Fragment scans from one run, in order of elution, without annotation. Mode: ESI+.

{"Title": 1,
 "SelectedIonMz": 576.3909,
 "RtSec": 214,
 "peakList": {"576.387": 1000, "193.049": 647, "563.273": 260, "325.131": 232, "336.149": 220, "118.085": 175, "133.092": 173, "381.254": 169, "563.231": 169, "415.248": 166, "503.109": 166, "281.168": 159, "266.175": 157, "177.114": 151, "281.103": 151, "244.073": 150, "237.073": 146, "329.152": 146, "209.131": 137, "193.132": 135, "274.203": 133, "498.250": 130, "553.921": 126, "397.237": 122, "510.282": 121, "559.375": 121, "574.231": 121, "574.366": 121}}

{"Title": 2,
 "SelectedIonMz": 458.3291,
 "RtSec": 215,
 "peakList": {"441.306": 1000, "458.333": 531, "442.307": 156, "205.147": 125, "147.100": 100, "161.116": 94, "219.156": 72, "103.076": 69, "263.185": 69, "443.315": 54, "249.174": 49, "307.222": 48, "412.089": 48, "237.083": 46, "148.102": 45, "456.322": 45, "251.191": 44, "101.060": 43, "423.741": 43, "420.144": 42, "145.081": 40, "161.087": 40, "396.235": 40, "115.074": 39, "191.133": 38, "321.222": 37, "146.089": 35, "368.096": 35}}

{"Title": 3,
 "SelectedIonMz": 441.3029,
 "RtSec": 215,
 "peakList": {"441.308": 1000, "147.099": 884, "89.063": 780, "103.073": 573, "205.152": 543, "117.087": 440, "263.178": 419, "370.850": 390, "264.185": 374, "237.163": 369, "339.200": 365, "232.018": 303, "101.056": 282, "324.170": 266, "394.988": 253, "133.084": 241, "390.190": 241, "236.903": 237, "365.262": 232, "251.195": 228, "267.180": 212, "321.221": 203, "436.254": 203, "439.329": 178, "186.831": 62}}

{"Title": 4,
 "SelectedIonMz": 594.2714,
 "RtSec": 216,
 "peakList": {"193.052": 1000, "594.277": 820, "237.075": 723, "577.252": 400, "592.218": 320, "238.075": 306, "591.387": 306, "560.346": 246, "279.166": 231, "458.864": 229, "591.851": 220, "239.155": 214, "336.002": 214, "520.621": 211, "240.096": 209, "311.140": 206, "278.148": 203, "166.093": 200, "458.996": 200, "578.272": 197, "165.045": 194, "476.212": 186, "569.136": 186, "448.248": 183, "239.079": 180, "337.100": 177, "480.586": 177, "579.248": 177}}

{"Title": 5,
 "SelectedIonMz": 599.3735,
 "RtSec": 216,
 "peakList": {"133.085": 1000, "582.864": 682, "147.105": 647, "579.327": 611, "541.218": 521, "193.047": 515, "509.290": 515, "117.091": 497, "265.145": 497, "375.252": 497, "593.336": 497, "340.014": 443, "354.166": 431, "375.199": 425, "547.333": 425, "597.284": 425, "237.077": 419, "321.186": 419, "596.342": 413, "483.283": 407, "391.127": 389, "550.092": 389, "593.839": 389, "235.151": 365, "282.190": 365, "322.078": 359, "576.284": 353, "407.072": 347}}

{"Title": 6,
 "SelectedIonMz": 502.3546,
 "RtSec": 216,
 "peakList": {"485.334": 1000, "502.358": 802, "103.074": 283, "486.343": 201, "161.116": 190, "191.129": 186, "307.218": 177, "427.297": 122, "418.967": 117, "293.198": 108, "128.074": 107, "228.127": 106, "147.099": 97, "295.076": 97, "455.284": 94, "409.229": 90, "130.055": 86, "239.187": 83, "336.083": 82, "369.204": 81, "439.237": 81, "349.186": 79, "133.084": 74, "352.239": 74, "409.268": 74, "409.662": 74, "263.183": 73, "129.092": 73}}

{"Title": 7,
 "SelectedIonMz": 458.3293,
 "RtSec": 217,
 "peakList": {"441.309": 1000, "458.330": 811, "442.311": 301, "205.138": 142, "133.087": 137, "89.059": 131, "147.102": 124, "148.108": 118, "208.098": 117, "103.074": 114, "175.133": 105, "234.140": 105, "325.216": 105, "442.360": 105, "249.168": 101, "410.240": 97, "335.185": 96, "456.257": 92, "130.099": 91, "393.121": 91, "87.047": 87, "204.982": 87, "281.206": 87, "390.977": 87, "421.283": 85, "219.153": 82, "445.193": 74, "216.860": 72}}

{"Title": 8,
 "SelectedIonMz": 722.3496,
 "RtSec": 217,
 "peakList": {"722.350": 1000, "528.246": 506, "336.198": 417, "248.150": 401, "89.063": 398, "146.096": 376, "253.164": 341, "387.143": 331, "179.122": 322, "380.233": 322, "204.116": 315, "290.170": 309, "458.108": 309, "321.122": 296, "644.004": 290, "313.063": 283, "193.010": 268, "440.198": 258, "695.368": 258, "290.199": 252, "706.358": 245, "352.079": 236, "625.076": 236, "293.183": 233, "529.256": 229, "324.216": 223, "215.089": 220, "500.610": 220}}

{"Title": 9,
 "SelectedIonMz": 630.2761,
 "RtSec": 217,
 "peakList": {"630.282": 1000, "463.250": 221, "627.341": 164, "628.274": 164, "345.136": 127, "551.967": 114, "381.847": 113, "228.113": 110, "477.182": 110, "304.176": 105, "436.187": 105, "331.157": 103, "615.186": 103, "473.007": 102, "594.294": 100, "265.146": 99, "569.299": 95, "597.200": 89, "610.304": 83, "626.380": 83, "301.140": 81, "294.974": 78, "394.212": 76, "233.112": 75, "595.921": 73, "456.084": 65, "275.034": 64, "468.281": 64}}

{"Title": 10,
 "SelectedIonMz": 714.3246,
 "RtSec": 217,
 "peakList": {"714.332": 1000, "436.876": 106, "499.250": 106, "654.365": 105, "694.365": 105, "411.196": 96, "536.641": 96, "693.348": 92, "239.126": 90, "203.114": 84, "226.094": 84, "610.308": 84, "712.377": 84, "544.086": 81, "676.198": 77, "712.421": 75, "666.382": 71, "353.160": 68, "213.133": 67, "550.919": 65, "619.230": 63, "527.263": 62, "327.096": 61, "410.176": 59, "382.239": 56, "397.261": 55, "619.008": 55, "584.302": 53}}

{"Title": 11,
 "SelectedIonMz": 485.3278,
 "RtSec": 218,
 "peakList": {"161.117": 1000, "485.330": 888, "147.106": 539, "249.169": 539, "133.085": 447, "365.248": 420, "219.164": 414, "205.149": 382, "410.138": 349, "194.138": 320, "482.361": 314, "191.124": 302, "204.135": 296, "209.135": 275, "434.292": 254, "89.056": 251, "313.108": 251, "103.074": 246, "192.132": 246, "133.066": 234, "187.136": 231, "216.145": 228, "300.201": 219, "341.165": 216, "221.136": 213, "228.117": 204, "465.287": 201, "296.122": 198}}

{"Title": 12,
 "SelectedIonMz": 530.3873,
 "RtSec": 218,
 "peakList": {"528.309": 1000, "187.133": 832, "485.347": 719, "191.131": 636, "513.343": 602, "469.240": 535, "89.062": 444, "101.063": 435, "482.258": 431, "514.338": 431, "277.182": 418, "510.254": 410, "528.226": 401, "500.264": 397, "484.262": 360, "293.194": 351, "492.050": 347, "427.375": 339, "497.100": 314, "516.323": 314, "139.075": 309, "471.833": 301, "129.091": 297, "303.180": 297, "486.973": 297, "503.793": 297, "421.255": 289, "195.120": 280}}

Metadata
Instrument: maXis
Study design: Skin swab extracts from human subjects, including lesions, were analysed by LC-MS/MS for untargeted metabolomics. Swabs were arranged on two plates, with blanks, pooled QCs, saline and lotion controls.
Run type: blank
Dataset: skin swabs
